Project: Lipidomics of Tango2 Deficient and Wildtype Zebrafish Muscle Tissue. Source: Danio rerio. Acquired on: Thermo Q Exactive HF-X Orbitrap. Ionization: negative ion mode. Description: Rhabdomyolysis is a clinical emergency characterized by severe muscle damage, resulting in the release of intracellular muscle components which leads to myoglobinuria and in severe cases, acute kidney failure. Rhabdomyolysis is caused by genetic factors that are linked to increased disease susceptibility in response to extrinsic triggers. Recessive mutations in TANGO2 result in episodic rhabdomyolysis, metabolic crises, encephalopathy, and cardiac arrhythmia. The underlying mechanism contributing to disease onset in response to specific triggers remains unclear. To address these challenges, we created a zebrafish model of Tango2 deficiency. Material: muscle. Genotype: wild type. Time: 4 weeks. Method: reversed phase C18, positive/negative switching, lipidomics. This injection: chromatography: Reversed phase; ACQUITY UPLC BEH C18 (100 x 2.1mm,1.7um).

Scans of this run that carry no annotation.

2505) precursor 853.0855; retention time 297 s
113.9832 0.124
186.0695 0.149
213.0136 0.184
215.8072 1.000
215.8337 0.507
266.7910 0.125
465.1621 0.140
853.0834 0.754

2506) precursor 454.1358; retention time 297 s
59.0128 0.022
125.8724 0.456
126.8802 0.201
141.8671 0.028
155.8831 0.049
157.8625 0.109
168.8911 0.050
301.7044 0.026
381.1065 1.000
454.1368 0.034

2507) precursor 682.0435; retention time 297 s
64.9467 0.043
92.9945 0.066
143.0107 0.146
213.0143 0.379
239.0112 0.057
425.0192 0.046
453.0337 1.000
650.0566 0.106
682.0391 0.499

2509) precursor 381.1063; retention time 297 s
96.9593 0.071
99.9249 0.036
125.8724 0.201
126.8802 0.550
154.0535 0.027
157.8623 0.031
208.0759 0.028
340.9883 0.037
360.9948 0.042
381.1021 1.000

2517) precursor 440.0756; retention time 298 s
125.8724 0.013
126.8802 0.015
160.8417 1.000
215.8751 0.015
215.9015 0.022
405.1066 0.033
440.0755 0.292

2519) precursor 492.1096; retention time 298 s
125.8726 0.144
127.8696 0.299
129.8664 0.199
162.8391 0.339
164.8353 0.198
220.8535 1.000
381.1066 0.416
383.1038 0.625
419.1619 0.260
456.1347 0.734

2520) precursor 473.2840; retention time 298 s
156.0958 0.015
160.8419 0.054
205.1601 0.050
219.0685 0.014
290.8643 0.014
412.9851 0.018
452.9864 0.020
473.2837 1.000

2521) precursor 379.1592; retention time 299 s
84.9377 0.080
99.9248 0.846
100.9328 0.179
115.9201 0.246
116.9277 1.000
124.8848 0.129
318.9796 0.103
338.9911 0.190
358.9958 0.147
379.1599 0.618

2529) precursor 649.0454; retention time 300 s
187.2220 0.015
213.0144 0.030
213.1878 0.016
216.0182 0.082
216.0447 0.082
387.0234 0.026
435.0221 0.201
523.9474 0.017
629.0375 0.021
649.0458 1.000

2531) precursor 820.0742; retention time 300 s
60.9221 0.454
60.9252 0.234
75.9743 0.189
303.2412 0.185
304.2408 0.221
341.9642 0.192
422.6709 0.190
615.5038 0.236
701.5890 0.266
820.0714 1.000

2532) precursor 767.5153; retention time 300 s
60.9199 0.132
60.9230 0.100
79.0907 0.062
253.2177 1.000
630.8069 0.074
701.9509 0.073
767.5127 0.559

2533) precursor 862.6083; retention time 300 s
60.9209 1.000
102.0293 0.379
118.0430 0.427
181.9461 0.489
213.0148 0.823
435.0202 0.449
436.4409 0.429
702.0616 0.625

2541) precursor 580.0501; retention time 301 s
53.9660 0.008
67.0168 0.009
78.9580 0.014
219.0032 0.036
273.1964 0.010
367.0354 0.089
491.0475 0.014
559.0353 0.018
560.0407 0.016
580.0503 1.000

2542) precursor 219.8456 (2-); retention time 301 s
129.8665 0.018
159.8930 0.006
160.8416 0.148
166.8662 0.006
184.8760 0.013
201.8344 0.023
201.8795 0.013
202.8871 0.014
215.3082 0.033
219.8454 1.000

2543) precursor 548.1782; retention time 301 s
60.9265 0.055
125.8724 0.562
126.8802 0.208
141.8676 0.113
157.8626 0.091
168.8912 0.118
215.2525 0.066
283.2645 0.094
301.7167 0.060
475.1480 1.000

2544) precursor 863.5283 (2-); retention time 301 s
213.0133 0.266
218.9323 0.536
218.9567 0.490
347.0112 0.272
435.0182 1.000
580.0460 0.387
650.0496 0.461
1350.8938 0.240
1480.2065 0.260

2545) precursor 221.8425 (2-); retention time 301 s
162.8386 0.213
176.8368 0.029
186.8726 0.008
202.8854 0.008
203.8318 0.023
203.8762 0.007
204.8837 0.013
218.9194 0.011
219.8458 0.007
221.8425 1.000

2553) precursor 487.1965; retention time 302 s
73.0398 0.072
96.9591 0.029
125.8724 0.482
126.8803 0.176
141.8679 0.023
155.8829 0.057
157.8625 0.077
168.8916 0.058
259.1071 0.095
414.1660 1.000

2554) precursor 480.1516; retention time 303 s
78.9580 0.053
125.8725 0.352
126.8803 0.152
140.0112 0.032
155.8840 0.044
157.8627 0.084
168.8904 0.044
196.0380 0.124
283.2648 1.000
407.1221 0.739

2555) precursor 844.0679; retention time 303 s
91.8879 0.236
217.8138 0.261
218.1189 0.617
218.1454 1.000
329.2508 0.451
532.0898 0.316

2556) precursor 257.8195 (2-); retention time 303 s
203.8314 0.019
218.1724 0.030
219.8455 0.455
221.8424 1.000
257.8197 0.025

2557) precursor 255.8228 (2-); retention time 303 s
112.9846 0.015
201.8351 0.020
217.8495 0.018
218.1622 0.021
219.8455 1.000
255.8216 0.016

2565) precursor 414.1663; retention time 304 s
60.9226 0.011
125.8724 0.190
126.8803 0.487
157.8629 0.030
160.8418 0.026
183.8774 0.005
196.8868 0.009
288.2925 0.020
370.1736 0.005
414.1660 1.000

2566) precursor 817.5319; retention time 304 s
114.8730 0.084
219.0743 0.172
219.0979 0.298
303.2337 1.000
321.8670 0.085
513.2927 0.208
817.5273 0.701

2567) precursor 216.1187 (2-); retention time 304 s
60.9250 0.025
61.9873 0.019
125.8724 1.000
126.8810 0.077
145.0265 0.027
157.8626 0.293
170.8703 0.043
172.9926 0.094
184.8586 0.020
197.0032 0.025

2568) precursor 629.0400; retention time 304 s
162.8384 0.037
194.1092 0.017
215.9663 0.044
215.9919 0.167
416.0253 0.024
522.4307 0.018
609.0363 0.029
629.0394 1.000

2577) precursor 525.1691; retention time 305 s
125.8727 0.195
127.8695 0.377
128.8777 0.174
157.8635 0.053
157.8800 0.068
159.8600 0.077
414.1659 0.488
416.1630 1.000
417.0172 0.048
489.1934 0.092

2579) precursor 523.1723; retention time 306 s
125.8725 0.369
126.8803 0.096
155.8835 0.080
157.8629 0.108
168.8909 0.045
216.1706 0.065
216.1964 0.205
301.7038 0.058
414.1656 1.000
487.1971 0.111

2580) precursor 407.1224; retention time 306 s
125.8725 0.238
126.8803 0.565
157.8631 0.042
164.8360 0.010
196.8861 0.011
219.1141 0.033
281.2492 0.020
363.3642 0.014
367.0150 0.012
407.1220 1.000

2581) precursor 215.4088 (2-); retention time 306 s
122.8932 0.032
125.8724 1.000
126.8802 0.063
157.8624 0.273
159.0419 0.033
166.9929 0.059
170.8704 0.034
182.8587 0.065
194.9872 0.131
219.1116 0.043

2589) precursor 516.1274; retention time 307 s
125.8725 0.411
126.8806 0.112
155.8837 0.092
157.8629 0.130
160.8416 0.709
162.8392 0.070
168.8918 0.079
219.1144 0.202
407.1218 1.000
480.1537 0.130

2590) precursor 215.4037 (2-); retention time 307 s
122.8937 0.029
125.8724 1.000
126.8800 0.078
128.9952 0.035
157.8626 0.276
166.9921 0.077
170.8706 0.052
182.8601 0.076
194.9879 0.116
217.0069 0.093

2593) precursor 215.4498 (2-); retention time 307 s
122.8936 0.027
125.8724 1.000
126.8804 0.079
128.9949 0.035
157.8625 0.323
166.9925 0.066
170.8705 0.041
182.8598 0.062
194.9871 0.135
219.0999 0.059

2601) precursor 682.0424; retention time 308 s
60.9231 0.092
143.0111 0.231
213.0141 0.328
215.0392 0.048
229.0093 0.092
239.0111 0.055
453.0336 1.000
650.0501 0.087
653.3011 0.058
682.0430 0.571

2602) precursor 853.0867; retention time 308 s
65.9393 0.235
127.1301 0.194
137.0126 0.194
155.0419 0.201
519.5334 0.212
853.0886 1.000

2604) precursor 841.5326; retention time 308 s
94.1076 0.080
99.9864 0.078
215.7798 1.000
260.8959 0.086
283.2412 0.109
327.2351 0.087
499.9325 0.102
841.5284 0.194

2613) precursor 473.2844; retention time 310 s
173.0560 0.028
205.1588 0.058
215.9189 0.314
290.0986 0.028
432.9922 0.048
473.2838 1.000

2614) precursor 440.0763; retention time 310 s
64.9915 0.021
125.8726 0.031
127.8693 0.027
160.8416 1.000
161.1129 0.021
162.8378 0.031
219.1041 0.095
317.9457 0.019
405.1059 0.034
440.0764 0.344

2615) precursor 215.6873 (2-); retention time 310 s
60.9219 0.027
122.8932 0.021
125.8724 1.000
126.8801 0.072
127.8694 0.015
153.1277 0.024
157.8624 0.272
166.9920 0.030
170.8701 0.038
194.9875 0.048

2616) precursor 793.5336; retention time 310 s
63.9562 0.122
219.0952 0.482
232.2365 0.122
279.2325 1.000
467.4201 0.117
513.2875 0.139
567.1539 0.129
793.5249 0.740

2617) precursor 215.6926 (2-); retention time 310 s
122.8932 0.023
125.8724 1.000
126.8802 0.078
128.9956 0.015
153.1276 0.016
157.8625 0.270
166.9930 0.045
170.8705 0.051
194.9873 0.059
219.0831 0.041

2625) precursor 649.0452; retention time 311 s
60.9213 0.028
60.9244 0.020
213.0145 0.032
326.1321 0.016
347.0122 0.025
367.0219 0.017
435.0213 0.178
580.0526 0.036
629.0355 0.035
649.0460 1.000

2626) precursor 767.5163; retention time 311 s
69.0984 0.049
124.9397 0.053
213.9022 0.059
253.2179 1.000
513.2871 0.104
767.5148 0.511

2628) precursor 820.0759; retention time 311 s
58.9868 0.105
60.7690 0.249
86.6058 0.098
215.7177 0.381
215.7439 1.000
264.4255 0.123
820.0849 0.805

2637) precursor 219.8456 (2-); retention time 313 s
129.8665 0.015
159.8931 0.006
160.8417 0.142
184.8759 0.013
201.8346 0.013
201.8792 0.008
202.8870 0.015
215.1808 0.017
215.2068 0.009
219.8455 1.000

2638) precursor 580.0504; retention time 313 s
178.8170 0.009
218.9399 0.049
367.0348 0.098
491.0439 0.021
559.0316 0.012
560.0458 0.020
580.0501 1.000

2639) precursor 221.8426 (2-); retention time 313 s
154.9920 0.006
162.8386 0.217
176.8363 0.026
186.8724 0.009
203.8312 0.026
203.8750 0.007
204.8841 0.013
218.9132 0.006
219.8446 0.007
221.8425 1.000

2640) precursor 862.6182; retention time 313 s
60.9189 0.679
60.9222 1.000
188.8682 0.506
213.0147 0.901
530.2808 0.468
701.5193 0.724

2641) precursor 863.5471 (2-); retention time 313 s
60.9175 0.440
60.9206 0.746
66.2781 0.394
92.5847 0.365
213.0143 0.851
251.5522 0.423
308.9027 0.404
520.7856 0.444
701.6025 1.000

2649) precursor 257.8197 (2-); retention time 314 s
203.8314 0.012
218.1705 0.023
219.8455 0.491
221.8425 1.000
257.8192 0.026

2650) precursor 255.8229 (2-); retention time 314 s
201.8348 0.016
217.8504 0.023
219.8454 1.000
255.8225 0.020

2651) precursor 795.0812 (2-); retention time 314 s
60.9215 0.107
99.8544 0.054
145.7207 0.054
160.4031 0.053
279.2331 1.000
280.2362 0.627
301.6555 0.124
513.2889 0.066
514.2994 0.094
795.0724 0.167

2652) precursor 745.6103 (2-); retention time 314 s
60.7947 0.166
69.9065 0.077
82.4709 0.084
108.3154 0.083
139.4845 0.082
151.4175 0.076
187.3698 0.080
215.5652 1.000
298.9655 0.076
307.2267 0.082

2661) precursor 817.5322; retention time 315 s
59.0129 0.049
96.9594 0.081
215.9734 0.280
216.0000 0.196
259.2441 0.051
303.2330 1.000
513.2874 0.131
817.5332 0.754

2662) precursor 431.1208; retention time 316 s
162.8383 0.370
164.8355 0.085
173.0578 0.450
199.0374 0.712
215.9547 0.148
215.9913 0.178
231.0750 1.000
301.7100 0.087
411.0063 0.200
431.1255 0.291

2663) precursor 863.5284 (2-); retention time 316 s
126.4110 0.070
215.0559 1.000
215.0818 0.114
347.4859 0.077
435.0193 0.301
580.0475 0.074
629.0356 0.126
650.0542 0.137
682.0416 0.119
1339.8829 0.077

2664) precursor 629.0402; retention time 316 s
162.8382 0.025
358.3975 0.017
542.0853 0.025
609.0384 0.031
629.0394 1.000

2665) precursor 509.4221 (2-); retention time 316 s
60.8080 0.124
87.0076 0.221
127.8694 0.070
215.4653 0.514
215.4917 0.244
447.4250 0.140
463.4150 0.102
473.4032 0.076
491.4121 0.121
509.4203 1.000

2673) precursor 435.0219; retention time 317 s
127.8693 0.008
128.8778 0.010
301.7040 0.012
327.0048 0.023
347.0111 0.024
367.0195 0.011
374.9876 0.013
395.0070 0.008
415.0162 0.018
435.0234 1.000

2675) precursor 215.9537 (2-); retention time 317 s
60.5688 0.016
61.9874 0.017
122.8934 0.017
125.8724 1.000
126.8806 0.077
127.8692 0.019
157.8626 0.290
170.8702 0.048
172.9931 0.046
219.0901 0.035

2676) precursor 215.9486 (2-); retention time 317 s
60.9228 0.016
61.9873 0.016
122.8935 0.018
125.8725 1.000
126.8806 0.071
156.8935 0.015
157.8625 0.282
170.8703 0.049
172.9923 0.037
219.0884 0.021

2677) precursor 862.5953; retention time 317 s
60.9198 1.000
213.0149 0.891
301.7045 0.822
346.2869 0.404
401.6549 0.352
657.5618 0.380

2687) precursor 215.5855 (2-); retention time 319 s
122.8934 0.035
125.8724 1.000
126.8801 0.073
157.8625 0.280
159.0425 0.029
166.9923 0.060
170.8705 0.035
182.8602 0.053
194.9875 0.091
219.1162 0.041

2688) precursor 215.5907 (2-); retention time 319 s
60.9236 0.020
122.8935 0.026
125.8725 1.000
126.8804 0.081
153.1273 0.022
157.8625 0.280
166.9927 0.042
170.8708 0.040
182.8591 0.022
194.9872 0.060

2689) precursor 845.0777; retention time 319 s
60.9183 0.705
60.9213 0.521
207.9122 0.366
322.0591 0.362
701.4995 0.630
762.8358 0.396
845.0692 1.000

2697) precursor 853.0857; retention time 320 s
60.9213 0.340
60.9243 0.420
282.9542 0.190
424.3994 0.204
590.1045 0.229
701.7187 0.301
853.0881 1.000

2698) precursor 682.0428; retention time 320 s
143.0109 0.178
213.0142 0.434
239.0110 0.061
453.0334 1.000
489.0303 0.054
546.6504 0.055
639.9796 0.048
650.0565 0.102
657.6359 0.048
682.0422 0.523

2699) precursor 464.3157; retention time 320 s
60.9291 0.081
78.9581 0.729
96.9597 0.048
140.0111 0.458
158.8461 0.311
160.8420 0.120
196.0377 0.604
267.2696 0.434
403.2619 0.062
464.3151 1.000

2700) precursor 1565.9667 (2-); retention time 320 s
109.5866 0.137
173.2339 0.145
196.0123 0.168
215.7682 1.000
215.7950 0.665
254.8244 0.150
440.2466 0.166

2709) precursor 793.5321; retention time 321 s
72.9853 0.019
96.9592 0.031
116.9960 0.018
219.0167 0.099
279.2334 1.000
281.2484 0.023
513.2881 0.086
793.5308 0.485

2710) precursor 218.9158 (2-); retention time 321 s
129.8667 0.133
160.8416 1.000
170.9870 0.144
174.9897 0.386
175.0374 0.098
178.9928 0.139
190.9920 0.119
198.9809 0.176
199.0000 0.232
201.8343 0.209

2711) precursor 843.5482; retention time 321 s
162.8381 0.251
219.0168 0.957
302.3290 0.208
329.2495 0.755
526.9353 0.232
843.5473 1.000

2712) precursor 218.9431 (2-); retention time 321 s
60.9225 0.116
129.8664 0.128
160.8416 1.000
170.9868 0.136
174.9901 0.372
178.9920 0.206
190.9923 0.142
198.9817 0.207
198.9994 0.309
201.8347 0.231

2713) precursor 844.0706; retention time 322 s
60.9211 0.350
65.0385 0.161
301.7109 0.246
309.1904 0.174
329.2498 1.000
513.2881 0.255
701.9051 0.312

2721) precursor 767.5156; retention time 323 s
60.9224 0.079
96.9590 0.048
169.1198 0.040
215.8768 0.044
253.2175 0.970
349.3539 0.046
367.7011 0.046
513.2872 0.105
767.5142 1.000

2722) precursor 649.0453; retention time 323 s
60.9218 0.029
60.9247 0.020
213.0144 0.025
301.7097 0.031
347.0126 0.016
387.0228 0.019
435.0221 0.189
541.0331 0.017
629.0406 0.021
649.0466 1.000

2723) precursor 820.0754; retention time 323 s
105.0768 0.199
462.8990 0.211
597.3649 0.231
820.0751 1.000

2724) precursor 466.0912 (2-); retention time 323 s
60.7719 0.038
78.9580 0.105
125.8722 0.028
140.0117 0.064
160.8416 1.000
162.8395 0.046
196.0380 0.057
215.7136 0.135
431.1227 0.042
466.0900 0.319

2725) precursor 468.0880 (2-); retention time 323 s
125.8724 0.239
126.8798 0.105
155.8833 0.045
157.8628 0.064
160.8414 0.036
162.8386 1.000
215.6998 0.112
215.7267 0.058
395.1217 0.525
468.0886 0.276

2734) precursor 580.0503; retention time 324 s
83.0948 0.009
122.1484 0.008
207.1359 0.008
367.0356 0.086
491.0413 0.017
559.0367 0.020
560.0458 0.020
580.0502 1.000

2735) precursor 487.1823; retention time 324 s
60.9227 0.112
60.9259 0.054
73.0397 0.697
85.0398 0.083
125.8727 0.147
126.8815 0.059
173.0596 0.099
259.1068 1.000
414.1654 0.341
487.1837 0.622

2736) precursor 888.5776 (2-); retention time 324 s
113.9422 0.088
165.6982 0.096
216.0061 1.000
253.5036 0.110
301.2203 0.258
345.5099 0.091
450.2841 0.100
545.1545 0.101
635.9667 0.129
809.3693 0.106

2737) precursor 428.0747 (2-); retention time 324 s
60.7366 0.040
62.4009 0.017
73.7796 0.019
125.8730 0.021
160.8415 1.000
164.0700 0.019
215.9850 0.122
216.0113 0.072
393.1068 0.025
428.0758 0.350

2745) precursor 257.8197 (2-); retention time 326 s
203.8320 0.011
218.1570 0.011
218.1828 0.011
219.8454 0.471
221.8424 1.000
257.8187 0.026

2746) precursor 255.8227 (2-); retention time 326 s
112.9844 0.011
201.8353 0.015
215.7185 0.031
217.8498 0.018
219.8455 1.000
255.8231 0.016

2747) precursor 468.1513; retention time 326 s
125.8724 0.508
126.8804 0.183
141.8676 0.070
155.8834 0.052
157.8630 0.108
162.8387 0.521
168.8917 0.068
269.2494 0.046
395.1219 1.000
468.1530 0.051

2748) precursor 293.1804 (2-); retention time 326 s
92.9947 0.013
96.9592 0.517
164.8358 0.019
217.5063 0.035
244.9843 0.013
252.9878 0.049
264.9900 0.012
272.9968 0.049
293.1797 1.000
301.7040 0.017

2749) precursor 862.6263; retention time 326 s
60.9168 0.335
60.9201 1.000
164.0563 0.284
213.0146 0.777
343.1685 0.337
701.7496 0.657

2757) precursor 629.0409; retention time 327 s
60.9249 0.044
60.9282 0.027
160.8420 0.025
162.8389 0.030
215.0086 0.031
215.0401 0.179
215.0757 0.065
215.1037 0.025
301.7084 0.044
629.0394 1.000

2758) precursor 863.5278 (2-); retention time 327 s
219.1171 1.000
289.4379 0.249
367.0127 0.321
435.0189 0.975
496.5341 0.263
580.0445 0.338
755.0421 0.256

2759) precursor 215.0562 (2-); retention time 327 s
122.8931 0.052
125.8725 1.000
126.8803 0.057
128.9953 0.055
157.8625 0.263
166.9925 0.104
170.8698 0.045
182.8592 0.129
194.9870 0.180
219.1333 0.062

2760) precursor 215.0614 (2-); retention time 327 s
122.8933 0.052
125.8724 1.000
126.8807 0.075
128.9952 0.044
157.8627 0.269
159.0424 0.043
166.9924 0.115
182.8584 0.121
194.9874 0.194
219.1181 0.088

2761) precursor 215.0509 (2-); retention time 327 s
122.8935 0.046
125.8725 1.000
126.8806 0.078
157.8625 0.289
166.9924 0.115
182.8594 0.122
194.9872 0.189
195.0068 0.043
197.1182 0.042
219.1082 0.083

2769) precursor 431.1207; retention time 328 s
162.8386 0.285
164.8361 0.129
173.0580 0.472
199.0377 0.766
215.9411 0.215
215.9683 0.222
231.0752 1.000
390.9872 0.141
411.0034 0.179
431.1224 0.173

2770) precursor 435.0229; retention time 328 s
60.9219 0.012
60.9250 0.010
306.9996 0.008
327.0059 0.028
328.9869 0.009
347.0122 0.027
367.0171 0.010
394.9993 0.011
415.0113 0.026
435.0235 1.000

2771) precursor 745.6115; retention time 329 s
53.4401 0.432
60.9220 1.000
60.9253 0.813
87.8557 0.442
133.2412 0.445
147.2159 0.503
170.2967 0.447
256.3018 0.385

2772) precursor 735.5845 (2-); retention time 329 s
60.7925 0.119
60.7952 0.146
74.3280 0.114
103.6989 0.108
127.3258 0.097
215.5576 0.208
215.5831 1.000
330.9322 0.103
355.0632 0.102
503.4533 0.096

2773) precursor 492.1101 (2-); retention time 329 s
60.7919 0.167
160.8420 0.252
162.8389 0.478
184.8762 0.117
202.8430 0.149
215.5575 0.774
215.5832 0.258
220.8534 1.000
301.7072 0.144
456.1330 0.591

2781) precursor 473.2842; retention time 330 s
50.9398 0.038
107.1177 0.036
112.9022 0.034
223.1644 0.043
362.0033 0.040
432.9862 0.042
473.2839 1.000

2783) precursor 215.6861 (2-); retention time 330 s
61.9872 0.016
122.8933 0.023
125.8724 1.000
126.8803 0.061
157.8625 0.287
159.0420 0.016
166.9921 0.032
170.8709 0.041
194.9875 0.052
219.0881 0.030

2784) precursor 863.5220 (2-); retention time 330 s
148.3672 0.437
213.0129 0.489
233.4863 0.456
234.4528 0.445
435.0191 1.000
580.0455 0.642
650.0470 0.545
701.7362 0.930
1192.7529 0.538
1237.5211 0.578

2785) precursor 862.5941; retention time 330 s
60.9186 0.547
60.9217 0.682
213.0149 1.000
435.0238 0.614
705.4402 0.417

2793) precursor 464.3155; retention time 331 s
78.9581 0.876
96.9592 0.127
140.0111 0.565
152.9953 0.069
160.8415 0.036
196.0379 0.797
265.2542 0.040
267.2700 0.528
403.2617 0.067
464.3155 1.000

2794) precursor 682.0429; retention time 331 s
60.9243 0.146
143.0099 0.226
160.8411 0.062
164.1716 0.052
213.0144 0.378
257.0261 0.050
453.0337 1.000
642.5292 0.051
650.0543 0.073
682.0431 0.507

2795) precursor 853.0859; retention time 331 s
69.9841 0.175
133.9060 0.148
213.0146 0.244
216.0305 0.643
216.0575 1.000
226.2410 0.145
279.2338 0.259
314.9185 0.149
335.9805 0.159
853.0878 0.721

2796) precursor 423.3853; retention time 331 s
118.0371 0.018
127.8696 0.018
165.0581 0.019
215.7635 0.087
215.7903 0.106
336.9950 0.019
362.9891 0.027
382.9962 0.018
402.9861 0.029
423.3857 1.000

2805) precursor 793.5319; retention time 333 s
96.9590 0.022
219.0157 0.073
227.8505 0.015
261.8936 0.015
279.2336 1.000
513.2905 0.103
793.5310 0.988

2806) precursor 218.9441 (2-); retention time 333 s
129.8666 0.212
160.8416 1.000
170.9868 0.224
174.9895 0.589
178.9921 0.274
190.9919 0.225
198.9815 0.314
198.9997 0.400
201.8347 0.571
201.8789 0.208

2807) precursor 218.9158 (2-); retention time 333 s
129.8664 0.260
160.8418 1.000
170.9868 0.190
174.9895 0.440
178.9924 0.275
184.8757 0.140
198.9807 0.304
199.0015 0.288
201.8344 0.380
201.8794 0.140

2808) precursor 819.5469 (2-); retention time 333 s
236.0323 0.048
305.2491 0.820
315.8442 0.050
513.2896 0.134
670.6105 0.049
701.4296 0.062
819.5483 1.000
1142.0443 0.051
1310.1586 0.054
1372.7859 0.069

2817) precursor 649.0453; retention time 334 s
60.9272 0.023
60.9303 0.036
213.0134 0.021
215.8666 0.020
251.9198 0.018
347.0134 0.024
435.0225 0.213
580.0469 0.023
629.0461 0.029
649.0464 1.000

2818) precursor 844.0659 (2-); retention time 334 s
216.3249 0.093
218.6789 0.334
254.8759 0.089
285.2584 0.181
329.2486 0.660
426.7444 0.103
844.0765 1.000
934.3849 0.099

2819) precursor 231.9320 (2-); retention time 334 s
99.9249 0.973
115.9200 0.676
116.9276 0.495
127.8695 0.945
129.9356 0.394
143.9514 0.513
175.9411 1.000
186.9346 0.536
187.9420 0.625
215.7583 0.646

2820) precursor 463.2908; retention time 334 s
60.9246 0.085
71.0783 0.031
96.9592 1.000
160.8408 0.039
164.1269 0.031
294.2038 0.035
402.9817 0.042
430.9687 0.049
442.9733 0.042
463.2918 0.324

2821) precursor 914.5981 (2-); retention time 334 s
83.6216 0.636
111.2939 0.606
174.5362 0.667
191.9526 0.735
196.1898 0.707
306.8266 0.684
335.7888 0.612
347.2588 1.000
356.5018 0.692

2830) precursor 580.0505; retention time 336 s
83.8709 0.008
160.8413 0.021
162.8385 0.008
215.0719 0.008
303.2982 0.010
367.0349 0.089
491.0459 0.015
559.0342 0.016
560.0429 0.018
580.0500 1.000

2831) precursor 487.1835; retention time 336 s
60.9234 0.106
73.0397 0.719
125.8724 0.085
164.8356 0.127
173.0581 0.089
259.0780 0.088
259.1067 1.000
301.7050 0.151
414.1655 0.142
487.1827 0.680

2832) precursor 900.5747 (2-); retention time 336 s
82.4375 0.311
104.5650 0.254
105.7409 0.284
147.5340 0.251
168.3479 0.247
301.6532 1.000
310.9897 0.244
327.2343 0.360
337.1070 0.271
711.0588 0.820
